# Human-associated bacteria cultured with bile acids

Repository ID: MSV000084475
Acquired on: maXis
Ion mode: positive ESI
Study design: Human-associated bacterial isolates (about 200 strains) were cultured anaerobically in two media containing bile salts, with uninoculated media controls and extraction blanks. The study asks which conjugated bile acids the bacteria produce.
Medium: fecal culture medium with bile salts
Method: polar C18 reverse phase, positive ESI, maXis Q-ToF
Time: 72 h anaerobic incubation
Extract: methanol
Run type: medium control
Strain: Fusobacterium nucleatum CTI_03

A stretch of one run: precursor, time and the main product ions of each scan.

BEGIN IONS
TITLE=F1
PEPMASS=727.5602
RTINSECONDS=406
542.4888 100
666.4860 63
184.0729 36
146.9806 35
543.4957 24
725.5554 21
544.5060 18
86.0958 17
667.4954 14
668.4965 11
545.5159 9
388.8606 6
320.8614 6
125.0000 5
605.5428 4
503.4921 4
193.0695 4
378.8218 3
684.5039 3
547.6373 3
177.1106 3
184.8847 3
588.4952 3
164.0063 3
543.5476 3
567.6405 3
453.2108 3
391.2380 3
280.2600 3
295.1281 3
482.7212 3
669.4790 3
692.8704 3
153.1385 2
430.8271 2
669.5213 2
END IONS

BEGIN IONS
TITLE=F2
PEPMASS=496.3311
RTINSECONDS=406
226.9510 100
158.9635 77
90.9768 77
496.3252 45
162.9085 20
446.1402 16
186.8855 15
437.2626 13
226.1410 12
111.0805 11
219.0638 11
235.2454 11
187.9003 10
389.2873 10
259.2820 9
479.3579 9
261.1820 8
216.9417 8
346.7844 8
255.1081 8
455.2319 8
488.2804 8
294.8612 7
494.3123 7
83.0619 6
END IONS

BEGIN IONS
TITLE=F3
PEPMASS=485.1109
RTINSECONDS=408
485.1163 100
255.2380 42
228.2383 41
305.1556 36
347.0160 33
319.1344 25
437.2456 24
193.1160 23
315.1483 22
346.7967 22
283.2616 21
397.1730 21
240.2682 21
223.0631 19
352.8885 18
438.2857 18
120.9954 18
221.9214 17
482.5014 16
483.2439 16
175.1315 15
128.9509 14
382.8050 14
482.3257 14
89.0580 13
184.8893 13
454.3656 13
284.8158 12
226.9453 11
371.2520 11
END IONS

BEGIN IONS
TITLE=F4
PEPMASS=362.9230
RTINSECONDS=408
90.9770 100
158.9644 66
197.0789 11
184.8903 10
105.0727 7
208.0997 7
360.1940 7
162.9113 6
179.0686 6
361.2661 6
224.8726 5
184.0715 5
159.0347 5
348.1306 4
226.9538 4
329.3224 4
133.0567 4
207.0078 3
161.0377 3
161.0127 3
END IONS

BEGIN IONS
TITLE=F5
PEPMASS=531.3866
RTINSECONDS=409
531.3881 100
158.9650 23
283.2579 22
90.9762 11
200.9542 10
284.2707 9
497.3283 8
84.0900 7
529.3640 6
128.9467 5
496.3175 5
515.3585 5
285.2853 5
317.2066 5
262.8635 4
473.2838 4
529.3049 4
177.0908 4
311.2914 4
528.4999 4
529.2687 4
448.2175 4
192.9771 3
491.3013 3
345.1833 3
399.1458 3
END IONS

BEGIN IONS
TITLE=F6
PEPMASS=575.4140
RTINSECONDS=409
575.4117 100
346.7895 23
184.8852 19
200.9536 18
437.2603 10
540.5309 10
231.0465 10
399.3135 9
572.3694 9
407.1687 9
135.1104 8
185.8857 7
252.8889 7
470.3880 7
573.4429 7
254.8749 7
277.0828 7
378.9117 7
420.2603 7
517.3766 6
158.9600 6
437.1791 6
536.9958 6
573.4833 6
354.3173 6
354.7982 5
455.3547 5
573.5746 5
238.9243 5
555.3484 4
END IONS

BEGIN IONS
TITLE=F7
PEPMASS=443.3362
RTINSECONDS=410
443.3361 100
158.9637 14
184.8852 12
149.0481 9
80.9462 9
195.1150 8
186.8853 7
424.4517 7
169.0462 7
321.2692 7
110.0326 7
441.3010 6
261.1319 6
377.2510 6
324.9019 6
285.8467 5
360.0271 5
262.8624 3
END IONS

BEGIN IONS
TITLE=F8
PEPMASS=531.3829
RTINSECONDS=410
531.3846 100
90.9762 34
158.9613 15
283.2601 15
184.8871 13
256.2667 12
528.3112 10
228.0938 8
443.3451 8
82.0673 8
420.2760 8
135.0025 7
226.8733 7
487.2413 7
177.1666 6
228.9518 6
529.2390 6
447.3121 6
255.2300 6
226.9509 5
240.8566 5
284.8145 5
330.2011 5
529.3705 5
529.5505 5
291.2324 5
528.5416 5
161.1093 4
366.1254 4
END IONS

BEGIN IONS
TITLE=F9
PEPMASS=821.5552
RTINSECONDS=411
184.0737 100
821.5543 24
766.5716 11
688.6151 10
185.0737 9
146.9796 8
642.5848 6
86.0941 6
640.6060 6
764.5883 5
690.6569 5
368.2106 4
767.5594 4
818.0245 4
431.2782 4
756.5792 4
310.8506 4
378.9100 4
642.6279 4
642.5362 4
687.5477 3
808.6494 3
499.1222 3
339.9670 3
296.9626 3
449.1993 3
156.9897 3
186.0787 3
331.1832 3
173.0136 3
489.3749 3
226.9347 3
602.6995 3
615.1823 3
754.9777 3
411.1186 3
END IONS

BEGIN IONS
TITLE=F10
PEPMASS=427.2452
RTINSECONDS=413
90.9762 100
427.2484 58
158.9637 37
226.9497 29
184.8855 15
158.9055 15
316.1190 13
356.9960 12
199.1743 10
299.2378 10
394.2248 10
122.0303 8
161.0196 8
132.0020 8
425.2775 8
315.1220 8
119.0174 7
189.0072 7
317.1250 5
END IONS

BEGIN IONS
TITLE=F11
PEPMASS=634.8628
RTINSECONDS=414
226.9522 100
264.2705 64
158.9670 29
362.9263 23
362.8540 15
200.9540 13
294.8665 13
633.1452 13
317.2026 10
320.8710 9
588.4036 9
619.6357 8
498.8247 8
90.9772 8
430.8326 8
550.9425 8
420.3202 8
374.3068 7
452.7728 7
167.0696 7
282.2837 7
350.9132 7
430.9129 6
459.1943 6
348.9496 6
283.2701 6
241.0920 6
364.9223 6
502.9728 6
250.2511 5
353.2701 5
439.9274 5
631.3246 5
102.1237 5
229.9504 5
363.8618 5
END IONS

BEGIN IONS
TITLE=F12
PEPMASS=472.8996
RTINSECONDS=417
200.9506 100
471.3301 68
184.8895 32
372.3051 13
149.0530 12
241.2362 10
205.1266 9
220.0174 9
388.2297 8
151.1124 8
353.2336 8
431.7679 8
288.1237 8
80.9476 7
171.0057 7
263.1574 7
469.5731 7
90.9749 7
433.3133 6
182.8934 6
226.9543 6
315.1552 6
470.4634 6
132.9867 5
132.9637 5
453.3138 4
END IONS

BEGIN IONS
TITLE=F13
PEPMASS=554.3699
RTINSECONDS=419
554.3705 100
551.6303 24
200.9556 12
357.1646 10
243.8461 7
352.8039 7
250.8801 6
433.1972 6
449.2524 6
284.8087 6
552.6625 6
165.0527 6
226.9421 6
184.8873 6
185.1249 6
377.3519 6
497.3293 6
218.9239 5
133.0822 5
285.0408 5
313.1888 5
283.1556 5
438.2668 5
552.3572 5
120.0789 5
297.1376 5
441.2841 5
158.9563 5
252.8771 5
287.1281 5
491.3278 5
416.9754 4
158.9735 4
313.2785 4
320.8670 4
551.5276 4
END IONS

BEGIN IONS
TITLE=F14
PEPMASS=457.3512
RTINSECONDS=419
457.3518 100
184.8872 36
414.3041 14
158.9658 13
185.8907 13
189.0142 11
214.1317 11
415.2812 11
403.3204 10
255.1597 10
309.0861 10
253.8789 9
181.1208 8
280.0653 8
129.0543 7
197.0772 7
320.8610 6
252.8743 6
269.8946 6
333.1379 6
454.3230 6
455.2953 6
80.9469 5
253.1055 5
84.9639 5
451.7935 5
329.1772 5
END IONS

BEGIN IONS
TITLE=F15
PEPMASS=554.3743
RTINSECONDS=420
554.3702 100
551.6334 46
226.9539 24
90.9758 12
216.9208 12
552.6435 11
358.9067 9
327.2277 9
433.2431 9
440.2236 8
128.9580 8
489.0486 8
174.9531 7
541.4415 7
158.9590 6
382.3536 6
248.8832 6
352.8896 6
419.9648 5
457.3766 5
148.9749 5
551.4327 5
283.2565 5
298.2780 5
315.2542 5
333.2681 5
355.0675 5
284.8032 4
252.8798 4
285.0053 4
335.2234 4
357.1433 4
551.5220 4
504.5424 4
124.9364 3
243.9377 3
END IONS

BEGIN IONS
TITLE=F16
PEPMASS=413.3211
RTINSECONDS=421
413.3195 100
166.0938 12
175.1470 10
184.0704 9
281.2104 9
192.9841 9
347.1825 8
119.0096 8
140.9704 8
210.1848 7
288.1181 7
157.0991 6
209.9987 6
218.1078 6
287.1207 5
END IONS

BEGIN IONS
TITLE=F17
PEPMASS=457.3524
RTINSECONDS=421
457.3494 100
184.8872 62
455.2712 26
315.1500 16
261.1320 16
185.8880 14
252.8753 13
139.0384 13
120.9853 12
175.1461 12
187.0539 11
331.1860 11
438.2298 11
391.1993 10
455.3149 10
81.0707 10
202.8893 10
425.2515 9
397.2331 9
283.2621 8
329.1415 8
415.2787 7
410.3032 5
419.1410 5
END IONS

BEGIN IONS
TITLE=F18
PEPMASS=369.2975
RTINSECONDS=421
369.3024 100
204.9837 13
184.8868 13
309.3067 12
185.8897 11
269.0805 9
314.2001 9
324.3246 9
315.1229 9
232.9754 8
192.0763 8
162.9965 8
270.9571 7
133.0998 7
193.0807 7
285.0082 6
264.2642 6
301.2044 5
END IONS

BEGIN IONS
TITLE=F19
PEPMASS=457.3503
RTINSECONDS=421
457.3460 100
184.8886 40
252.8770 22
455.2924 13
263.0658 11
437.1990 10
197.1197 10
301.0564 9
253.8657 9
95.0879 7
392.3172 7
186.8908 7
193.0768 7
436.2741 7
455.2183 7
199.0592 6
319.0559 6
455.3343 6
325.0662 5
455.2623 5
329.1310 5
END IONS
